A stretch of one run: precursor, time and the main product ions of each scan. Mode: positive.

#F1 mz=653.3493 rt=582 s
abundant (above 30% of base peak): m/z 479.2395 / 480.2484 / 551.2624 / 561.2592 / 565.2794 / 566.2799 / 567.2907 / 620.4088 / 651.4138
less abundant (5-30%): m/z 151.1551 / 226.9536 / 382.8438 / 388.9970 / 476.2150 / 507.2689 / 533.2679 / 552.2736 / 563.2537 / 589.8336 / 593.2766 / 611.2167 / 621.9214

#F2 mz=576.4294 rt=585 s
abundant (above 30% of base peak): m/z 180.1039 / 193.0848 / 195.1337 / 207.1000 / 236.1296 / 263.1247 / 264.2137 / 277.1551 / 298.1722 / 335.1443 / 441.8851 / 442.8675 / 444.8640 / 482.7687 / 564.4321 / 565.4024 / 566.4131 / 573.4060 / 573.9039 / 574.3987 / 574.5017 / 574.9241

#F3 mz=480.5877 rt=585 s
abundant (above 30% of base peak): m/z 203.9543 / 228.2790 / 242.2826 / 276.9398 / 342.8643 / 371.1608 / 407.2100 / 420.4473 / 428.4171 / 453.1060 / 477.3076 / 478.5480

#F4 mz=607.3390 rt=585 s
abundant (above 30% of base peak): m/z 547.2656 / 548.2715
less abundant (5-30%): m/z 394.2161 / 401.1370 / 411.2800 / 415.2121 / 459.2142 / 460.2283 / 461.2342 / 469.8331 / 477.2467 / 487.2435 / 488.2361 / 492.2469 / 505.2213 / 519.2348 / 547.7219 / 549.2739 / 576.3878 / 576.8882 / 578.2428 / 579.2996

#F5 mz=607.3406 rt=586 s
abundant (above 30% of base peak): m/z 547.2711 / 548.2723
less abundant (5-30%): m/z 433.2375 / 434.2540 / 447.2198 / 459.2193 / 460.2252 / 461.2347 / 473.2347 / 488.2521 / 505.2189 / 506.2696 / 515.2488 / 519.2422 / 520.2369 / 549.2737 / 550.2873 / 574.1849 / 575.2590 / 576.3900 / 577.3848 / 579.2917

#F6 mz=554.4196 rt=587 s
abundant (above 30% of base peak): m/z 158.9682 / 200.9502 / 226.9528 / 285.2843 / 288.9801 / 322.8616 / 377.2083 / 417.2503 / 417.7464 / 455.2946 / 492.5425 / 497.7783 / 518.8373 / 520.7292 / 523.3710 / 543.3842 / 551.3552 / 551.6365 / 551.8328 / 551.8937 / 552.3471 / 552.8945

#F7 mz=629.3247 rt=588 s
abundant (above 30% of base peak): m/z 158.9662 / 226.9516 / 258.2179 / 288.9270 / 300.1713 / 348.3348 / 356.9091 / 356.9446 / 362.9298 / 392.3641 / 420.8298 / 422.8816 / 424.8960 / 492.8846 / 504.8747 / 510.2322 / 526.7986 / 530.5322 / 569.3012 / 572.2964 / 598.8838 / 614.5818

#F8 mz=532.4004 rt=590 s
abundant (above 30% of base peak): m/z 144.0767 / 210.1133 / 217.0929 / 226.9530 / 232.1832 / 329.2437 / 335.1079 / 335.1917 / 395.7428 / 451.7643 / 459.4014 / 465.2107 / 468.7942 / 489.7901 / 521.3578 / 529.3849 / 530.3851 / 530.5342
less abundant (5-30%): m/z 115.1176 / 186.1929 / 466.2444 / 467.2758

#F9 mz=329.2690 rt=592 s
abundant (above 30% of base peak): m/z 123.1202 / 125.1511 / 141.9445 / 166.1354 / 175.0761 / 200.8601 / 227.9966 / 243.9361 / 246.8758 / 251.9229 / 258.8716 / 262.8990 / 267.2535 / 277.1918 / 285.2704 / 286.2825 / 286.3109 / 287.2953 / 299.1595 / 304.2858 / 327.1453 / 327.2353

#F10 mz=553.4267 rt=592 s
abundant (above 30% of base peak): m/z 280.8983 / 294.0905 / 550.6354 / 550.7025 / 551.3251
less abundant (5-30%): m/z 155.0336 / 184.8919 / 226.9521 / 256.1795 / 281.1986 / 282.3210 / 365.7637 / 401.8511 / 408.6654 / 439.3231 / 482.2641 / 490.7971 / 511.3224 / 532.2958 / 550.9313 / 551.2630 / 551.6372

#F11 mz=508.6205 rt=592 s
abundant (above 30% of base peak): m/z 109.0984 / 139.1465 / 196.0997 / 217.9475 / 226.9478 / 227.0751 / 229.1098 / 239.0685 / 256.2647 / 256.9062 / 270.2876 / 371.1646 / 422.4209 / 471.8068 / 506.3457 / 506.5449

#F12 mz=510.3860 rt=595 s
abundant (above 30% of base peak): m/z 508.5815
less abundant (5-30%): m/z 158.9630 / 177.1171 / 188.0956 / 202.2469 / 202.8274 / 226.9501 / 232.1284 / 268.2983 / 288.9222 / 297.0768 / 306.8864 / 373.1998 / 374.8809 / 381.1488 / 442.8748 / 472.2469 / 493.3522 / 500.3475 / 507.2348 / 508.3694 / 508.7605

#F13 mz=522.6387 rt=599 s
abundant (above 30% of base peak): m/z 172.0793 / 188.0985 / 216.9274 / 252.8680 / 270.2841 / 270.3124 / 271.3204 / 271.8535 / 306.9057 / 316.9885 / 388.8388 / 394.1094 / 412.7827 / 456.8339 / 473.3205 / 488.1551 / 488.3310 / 519.3303 / 520.0618 / 520.5753 / 520.6952 / 521.1152

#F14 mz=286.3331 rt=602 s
abundant (above 30% of base peak): m/z 284.2954
less abundant (5-30%): m/z 97.1028 / 172.0608 / 201.1842 / 212.1690 / 217.0344 / 219.0060 / 220.9371 / 244.1625 / 284.3303 / 284.7834
low abundance (below 5%): m/z 72.0044 / 152.0399 / 155.1077 / 184.8889 / 220.2063 / 229.2148 / 243.0785 / 256.9887

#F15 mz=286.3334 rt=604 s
abundant (above 30% of base peak): m/z 284.2957
less abundant (5-30%): m/z 143.0488 / 187.0871 / 201.1897 / 207.1781 / 214.1183 / 220.9322 / 221.9342 / 230.8717 / 233.7988 / 239.1325 / 246.8752 / 263.0759 / 269.3162 / 276.1816 / 284.2294 / 284.3327 / 284.8217
low abundance (below 5%): m/z 284.0742

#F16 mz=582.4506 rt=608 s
abundant (above 30% of base peak): m/z 135.0526 / 173.1539 / 199.1348 / 221.1259 / 226.8830 / 226.9510 / 243.9398 / 248.1248 / 264.9258 / 329.2324 / 331.2286 / 362.9221 / 378.8914 / 379.2595 / 445.8728 / 446.8900 / 449.1541 / 483.2913 / 508.5609 / 580.3527 / 580.4419 / 580.9234

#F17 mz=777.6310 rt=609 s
abundant (above 30% of base peak): m/z 158.8854 / 158.9665 / 226.9498 / 238.9114 / 242.9082 / 243.9452 / 248.9279 / 304.1051 / 305.1600 / 352.8893 / 362.9297 / 425.3664 / 494.5602 / 495.3008 / 495.5919 / 496.2888 / 514.3821 / 596.0477 / 637.4967 / 657.4572 / 708.9800 / 774.8813

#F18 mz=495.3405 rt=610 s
abundant (above 30% of base peak): m/z 226.9532 / 492.5515
less abundant (5-30%): m/z 270.3154

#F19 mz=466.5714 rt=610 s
abundant (above 30% of base peak): m/z 123.9406 / 144.0766 / 187.0736 / 193.1400 / 225.1865 / 242.2826 / 281.2783 / 295.1696 / 327.1485 / 350.8546 / 353.2817 / 363.9310 / 388.2330

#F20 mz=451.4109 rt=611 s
abundant (above 30% of base peak): m/z 149.0320 / 203.1848 / 222.1034 / 236.9253 / 312.9305 / 314.8344 / 335.2783 / 367.1994 / 376.1691 / 385.1749 / 406.8244 / 413.2685 / 448.7744 / 449.2869 / 449.3606

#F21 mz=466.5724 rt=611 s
abundant (above 30% of base peak): m/z 196.8916 / 226.9847 / 229.7906 / 242.2873 / 262.9212 / 270.3133 / 272.1289 / 296.1481 / 329.1743 / 329.2321 / 353.7942 / 360.2087 / 362.9104 / 399.2457 / 431.2554 / 463.2968 / 463.7875 / 464.7952

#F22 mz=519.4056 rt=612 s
abundant (above 30% of base peak): m/z 451.3739 / 452.3791
less abundant (5-30%): m/z 140.9526 / 200.8710 / 252.8741 / 268.7973 / 270.3148 / 288.9290 / 305.1281 / 312.0404 / 325.1107 / 418.2749 / 423.1812 / 452.7838 / 474.3204 / 478.7605 / 479.0609 / 488.3218 / 516.3543 / 516.5065 / 517.3643 / 517.4274

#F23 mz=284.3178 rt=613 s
abundant (above 30% of base peak): m/z 48.0006 / 100.9703 / 117.0730 / 142.0865 / 155.1027 / 169.1600 / 169.1859 / 184.2049 / 199.8906 / 201.9979 / 205.1381 / 205.1922 / 218.9942 / 223.2168 / 229.8207 / 237.0630 / 242.0712 / 243.8858 / 248.7518 / 259.1657 / 282.2134 / 282.2789

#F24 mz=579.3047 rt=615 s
abundant (above 30% of base peak): m/z 108.0788 / 139.0382 / 158.9655 / 220.9362 / 226.9479 / 240.9021 / 273.2098 / 289.2411 / 291.1928 / 306.9045 / 354.9065 / 379.9185 / 444.2493 / 464.8936 / 477.2721 / 503.2408 / 507.3152 / 521.2462 / 540.0912 / 542.1094 / 548.3173 / 576.4077

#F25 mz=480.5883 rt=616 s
abundant (above 30% of base peak): m/z 158.9607 / 207.1012 / 211.1127 / 236.0564 / 256.3029 / 264.0489 / 265.1722 / 277.2945 / 277.9477 / 293.8619 / 295.1494 / 298.9358 / 341.9472 / 345.9005 / 347.1634 / 404.8044 / 445.8960 / 447.9659 / 477.2471 / 477.3297 / 478.5239 / 478.7699

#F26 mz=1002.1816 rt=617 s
abundant (above 30% of base peak): m/z 494.5643
less abundant (5-30%): m/z 196.0944 / 201.8827 / 201.9534 / 226.9512 / 362.9243 / 372.9236 / 379.0783 / 420.8792 / 430.9174 / 458.8566 / 465.1787 / 492.8943 / 495.5690 / 495.7314 / 496.5676 / 602.2157 / 687.4702 / 728.8086 / 868.0611 / 869.5431 / 871.2360

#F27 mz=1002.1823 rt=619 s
abundant (above 30% of base peak): m/z 494.5642 / 495.5689
less abundant (5-30%): m/z 226.9521 / 227.9512 / 388.8459 / 481.5382 / 481.9576 / 496.5697 / 629.4074 / 867.5718
low abundance (below 5%): m/z 158.9647 / 215.1068 / 243.9419 / 272.8944 / 328.8856 / 369.4450 / 437.1603 / 497.5728 / 508.5670 / 531.4780 / 754.6848 / 954.7372

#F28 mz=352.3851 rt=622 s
abundant (above 30% of base peak): m/z 218.9176 / 314.1903
less abundant (5-30%): m/z 116.0588 / 130.9900 / 147.9962 / 226.9096 / 226.9516 / 241.1462 / 264.8379 / 267.0935 / 270.2771 / 275.1936 / 278.2822 / 287.1759 / 289.3552 / 304.8997 / 310.3551 / 314.3328 / 315.1905 / 348.3983 / 349.1812 / 350.1953

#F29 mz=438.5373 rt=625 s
abundant (above 30% of base peak): m/z 109.1002 / 128.1382 / 185.8925 / 252.9784 / 302.1712 / 360.3218 / 371.1637 / 371.2561 / 372.1539 / 405.1600 / 410.2752 / 435.3394 / 436.3573

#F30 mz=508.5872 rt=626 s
abundant (above 30% of base peak): m/z 158.9694 / 177.1171 / 188.1038 / 190.9062 / 227.9604 / 256.2640 / 256.3040 / 300.9963 / 301.9050 / 306.8990 / 310.9339 / 342.9486 / 362.9178 / 369.8963 / 437.1575 / 439.1566 / 439.2054 / 440.8588 / 441.3069 / 474.2946 / 503.8252 / 506.5625

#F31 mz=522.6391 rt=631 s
abundant (above 30% of base peak): m/z 59.9089 / 184.8920 / 185.1409 / 185.8989 / 221.1467 / 245.1154 / 250.1855 / 270.3154 / 271.3195 / 318.2939 / 320.8616 / 329.1856 / 385.1810 / 386.8701 / 388.8524 / 389.0063 / 406.8730 / 464.5385 / 482.9329 / 517.4786 / 519.0234 / 520.5797

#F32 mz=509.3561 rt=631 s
abundant (above 30% of base peak): m/z 256.2635 / 371.1621 / 507.3257 / 507.5584
less abundant (5-30%): m/z 185.8890 / 226.2481 / 228.2761 / 229.2393 / 243.2951 / 270.3186 / 276.1590 / 294.3158 / 302.1753 / 306.8909 / 318.7982 / 359.4165 / 395.7271 / 453.7886 / 472.7798 / 492.4561 / 494.4542 / 506.3486

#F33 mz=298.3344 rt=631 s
abundant (above 30% of base peak): m/z 95.0820 / 138.9752 / 158.9568 / 164.9320 / 178.1279 / 184.8871 / 195.1811 / 252.8840 / 267.2892 / 296.3033

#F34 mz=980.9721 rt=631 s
abundant (above 30% of base peak): m/z 494.5665 / 495.5695
less abundant (5-30%): m/z 166.8055 / 242.9309 / 253.2892 / 331.1672 / 494.8924 / 496.5806 / 728.9469 / 913.2574
low abundance (below 5%): m/z 158.9632 / 373.1958 / 466.5480 / 492.5576 / 495.1979 / 496.2302 / 634.8920 / 655.2449 / 706.8942 / 828.7682 / 906.8639 / 909.6526

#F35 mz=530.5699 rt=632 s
abundant (above 30% of base peak): m/z 182.8972 / 202.8613 / 220.9332 / 226.9504 / 265.9564 / 346.7993 / 363.9230 / 488.3376 / 527.5381
less abundant (5-30%): m/z 191.9000 / 296.3019 / 307.0510 / 329.2318 / 386.9789 / 393.0349 / 415.4061 / 430.9185 / 449.1323 / 504.1690 / 527.8091 / 528.4081 / 528.5506

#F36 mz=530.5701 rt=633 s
abundant (above 30% of base peak): m/z 52.9489 / 226.9508 / 227.9543 / 250.1538 / 258.8969 / 279.2927 / 301.1761 / 379.9030 / 394.2199 / 418.2466 / 476.9989 / 487.3287 / 495.3361 / 497.3031 / 514.4135 / 522.6653 / 528.3149 / 528.5472
less abundant (5-30%): m/z 89.0658 / 437.2645 / 489.9593 / 527.2830

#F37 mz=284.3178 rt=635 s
abundant (above 30% of base peak): m/z 139.1112 / 158.9682 / 211.2195 / 216.9291 / 218.0179 / 234.9050 / 250.8562 / 268.3019 / 272.9176 / 282.1335

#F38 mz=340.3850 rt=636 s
abundant (above 30% of base peak): m/z 96.8578 / 97.1263 / 153.0796 / 218.8735 / 247.8926 / 285.7177 / 300.3304 / 321.3182 / 336.9680 / 338.3597

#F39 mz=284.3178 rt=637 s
abundant (above 30% of base peak): m/z 155.1052 / 169.1031 / 217.8972 / 226.1340 / 243.8873 / 247.2444 / 266.2715 / 268.2592 / 268.2993 / 277.8112 / 282.2753

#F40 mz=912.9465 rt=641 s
abundant (above 30% of base peak): m/z 494.5632 / 495.5719
less abundant (5-30%): m/z 226.9518 / 242.9265 / 301.2105 / 311.9223 / 362.9235 / 371.1605 / 404.9200 / 427.4617 / 430.9181 / 441.1469 / 441.8871 / 468.8842 / 479.3179 / 496.5725 / 525.3253 / 549.2407 / 726.6962 / 779.6026 / 848.6959 / 909.7039

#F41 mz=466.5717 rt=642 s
abundant (above 30% of base peak): m/z 77.9234 / 129.9932 / 168.8909 / 184.8889 / 191.1015 / 226.2477 / 265.9565 / 265.9922 / 271.3186 / 325.1644 / 332.8200 / 350.6531 / 367.3135 / 391.9037 / 404.7436 / 423.2343 / 429.5089 / 462.1261 / 463.2850 / 464.3018 / 464.5244
less abundant (5-30%): m/z 226.9474

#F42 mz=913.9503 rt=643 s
abundant (above 30% of base peak): m/z 494.5631
less abundant (5-30%): m/z 129.9830 / 151.0526 / 217.0637 / 226.9541 / 362.9307 / 430.9182 / 437.1434 / 495.5686 / 496.5779 / 498.9121 / 540.1932 / 540.8918 / 639.8293 / 641.8091 / 645.5352 / 791.7736 / 911.6628
low abundance (below 5%): m/z 158.9629 / 497.5734 / 522.8810 / 786.6415

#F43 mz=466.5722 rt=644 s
abundant (above 30% of base peak): m/z 111.0438 / 128.9570 / 135.0544 / 158.9601 / 185.8829 / 226.9486 / 226.9722 / 239.1475 / 242.2916 / 260.9463 / 265.9592 / 309.8500 / 333.0118 / 352.8021 / 362.9247 / 400.8054 / 464.2709 / 464.5004 / 464.5288

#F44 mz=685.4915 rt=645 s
abundant (above 30% of base peak): m/z 226.9510 / 683.4330
less abundant (5-30%): m/z 161.0399 / 216.9293 / 242.9238 / 302.9888 / 350.8699 / 353.0165 / 355.4361 / 362.9214 / 412.8356 / 430.9225 / 482.7858 / 574.5381 / 593.6697 / 595.9945 / 598.9081 / 616.5094 / 620.3101 / 626.8348 / 649.8463 / 656.2233

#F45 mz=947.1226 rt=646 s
abundant (above 30% of base peak): m/z 226.9537 / 438.5039
less abundant (5-30%): m/z 158.9602 / 278.1899 / 289.9146 / 320.8660 / 336.9174 / 439.4943 / 441.3012 / 442.3033 / 445.4591 / 457.2204 / 480.5394 / 494.5648 / 515.1138 / 535.2933 / 536.6202 / 623.2476 / 657.3094 / 709.1235 / 868.5228 / 943.7087

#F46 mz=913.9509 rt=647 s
abundant (above 30% of base peak): m/z 494.5654 / 495.5710
less abundant (5-30%): m/z 174.1005 / 177.1280 / 184.0756 / 244.2500 / 252.8776 / 268.9739 / 301.1738 / 372.1623 / 430.9148 / 447.9236 / 496.5759 / 497.5742 / 514.8969 / 527.2754 / 566.9030 / 640.2533 / 685.4406 / 777.7323 / 809.2457 / 909.6584

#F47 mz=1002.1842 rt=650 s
abundant (above 30% of base peak): m/z 494.5675 / 495.5689
less abundant (5-30%): m/z 226.9509 / 253.0612 / 277.2083 / 305.1125 / 362.9185 / 379.9189 / 439.5233 / 448.9394 / 454.9764 / 460.8786 / 494.4675 / 494.7596 / 496.5727 / 500.5440 / 509.5420 / 524.8313 / 634.8901 / 796.7498 / 803.8826 / 864.7384

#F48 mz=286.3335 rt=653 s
abundant (above 30% of base peak): m/z 284.2967
less abundant (5-30%): m/z 100.8544 / 102.0692 / 143.1108 / 146.9379 / 148.9348 / 155.0657 / 172.1836 / 173.0805 / 192.8746 / 217.0785 / 223.1816 / 226.1730 / 242.0280 / 243.8829 / 252.2132 / 262.9632 / 282.7588 / 284.1961 / 284.2565

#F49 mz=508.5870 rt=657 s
abundant (above 30% of base peak): m/z 226.9519 / 256.2641 / 284.2938 / 506.5644
less abundant (5-30%): m/z 109.1043 / 135.0569 / 158.9628 / 192.0957 / 236.9126 / 256.2986 / 258.2820 / 271.3248 / 283.2470 / 414.5059 / 439.1529 / 440.1479 / 441.3033 / 453.7534 / 474.3191 / 487.8039 / 490.5840 / 501.8389

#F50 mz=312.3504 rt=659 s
abundant (above 30% of base peak): m/z 135.1151 / 158.9633 / 175.9541 / 195.0977 / 200.8629 / 252.1630 / 266.2882 / 268.2695 / 310.3116

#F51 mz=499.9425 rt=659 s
abundant (above 30% of base peak): m/z 158.9638 / 226.9532 / 496.5739
less abundant (5-30%): m/z 184.8924 / 252.8770 / 294.9436 / 362.9262 / 430.9098 / 497.5782
low abundance (below 5%): m/z 158.8579 / 246.0822 / 272.3198 / 273.3257 / 388.8491 / 430.6736 / 433.9340 / 456.3103 / 458.8260 / 463.2057 / 496.1062 / 497.2815 / 498.3516

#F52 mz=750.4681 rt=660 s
abundant (above 30% of base peak): m/z 709.3789 / 710.3824 / 711.3780
less abundant (5-30%): m/z 226.9528 / 693.3427 / 694.3464 / 712.3822 / 713.3783 / 746.8438
low abundance (below 5%): m/z 146.9764 / 158.9646 / 174.0110 / 343.1218 / 400.2839 / 447.8988 / 505.2153 / 653.3203 / 657.3133 / 696.3583 / 714.3952 / 747.8534 / 748.8559

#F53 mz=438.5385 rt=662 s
abundant (above 30% of base peak): m/z 136.1157 / 184.8858 / 213.0739 / 214.2578 / 222.2244 / 242.2937 / 254.2361 / 270.3111 / 321.8637 / 371.1566 / 371.2134 / 372.1565 / 407.1446 / 414.0196 / 435.3346 / 437.0095
less abundant (5-30%): m/z 215.2614 / 232.8895 / 301.1753 / 384.4107 / 435.3014

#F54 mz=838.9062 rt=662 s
abundant (above 30% of base peak): m/z 158.9622 / 226.9508
less abundant (5-30%): m/z 227.9597 / 271.9807 / 291.2026 / 362.9266 / 392.8845 / 430.9124 / 437.1302 / 495.5654 / 498.9036 / 537.4852 / 540.9741 / 566.8850 / 585.4438 / 587.4553 / 619.5645 / 634.8792 / 702.8658 / 719.3586 / 770.8376 / 834.5098

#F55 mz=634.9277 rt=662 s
abundant (above 30% of base peak): m/z 158.9611 / 226.9505 / 362.9265 / 430.9094
less abundant (5-30%): m/z 159.9657 / 160.9686 / 162.9414 / 221.1162 / 222.1247 / 265.9625 / 276.9324 / 302.1777 / 320.2805 / 363.9243 / 429.1329 / 450.3091 / 456.8401 / 498.8931 / 510.5513 / 595.5260 / 631.3295 / 633.4175

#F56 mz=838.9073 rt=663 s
abundant (above 30% of base peak): m/z 226.9504 / 702.8589
less abundant (5-30%): m/z 109.9541 / 158.9640 / 252.8929 / 291.1895 / 294.9390 / 298.2234 / 362.9323 / 395.0219 / 430.3670 / 430.9208 / 442.3346 / 498.9014 / 509.1815 / 538.6123 / 566.8817 / 607.4304 / 634.8721 / 703.8694 / 730.2139 / 800.3301

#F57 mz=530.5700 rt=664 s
abundant (above 30% of base peak): m/z 226.9518
less abundant (5-30%): m/z 120.9899 / 158.9616 / 159.9685 / 166.0893 / 253.0645 / 292.1657 / 362.9235 / 376.8262 / 395.2209 / 396.9278 / 430.9165 / 463.2530 / 464.9807 / 496.3459 / 496.8292 / 499.9060 / 527.2805 / 527.3993 / 527.5547 / 527.8198 / 528.5581

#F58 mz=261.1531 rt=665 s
abundant (above 30% of base peak): m/z 52.9099 / 108.0451 / 121.1015 / 140.0801 / 163.0844 / 178.9922 / 190.9865 / 236.1636 / 258.2733 / 259.1087 / 259.1568

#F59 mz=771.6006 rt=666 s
abundant (above 30% of base peak): m/z 158.9640 / 226.9507 / 498.8962 / 566.8917
less abundant (5-30%): m/z 203.0007 / 227.9606 / 230.8964 / 289.1867 / 294.9401 / 301.1788 / 362.9257 / 417.0080 / 430.9160 / 431.9134 / 459.2695 / 494.5731 / 499.9000 / 634.8926 / 636.8542 / 696.5412 / 702.8710 / 769.4488

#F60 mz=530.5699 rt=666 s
abundant (above 30% of base peak): m/z 158.9650 / 226.9522
less abundant (5-30%): m/z 90.9747 / 184.8892 / 227.9526 / 275.2009 / 285.8966 / 292.9041 / 312.1605 / 315.2304 / 316.8046 / 329.1605 / 329.2507 / 352.8671 / 362.9221 / 378.1754 / 431.2478 / 469.2686 / 497.3082 / 498.9159 / 515.8865 / 528.5479

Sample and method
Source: Cyanobacteria
MS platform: maXis
Study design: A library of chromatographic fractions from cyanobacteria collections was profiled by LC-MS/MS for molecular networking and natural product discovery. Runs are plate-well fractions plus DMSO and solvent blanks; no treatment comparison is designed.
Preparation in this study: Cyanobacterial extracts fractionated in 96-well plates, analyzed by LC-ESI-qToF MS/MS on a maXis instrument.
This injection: method: LC-ESI-qToF MS/MS, maXis
Data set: Cyanobacteria
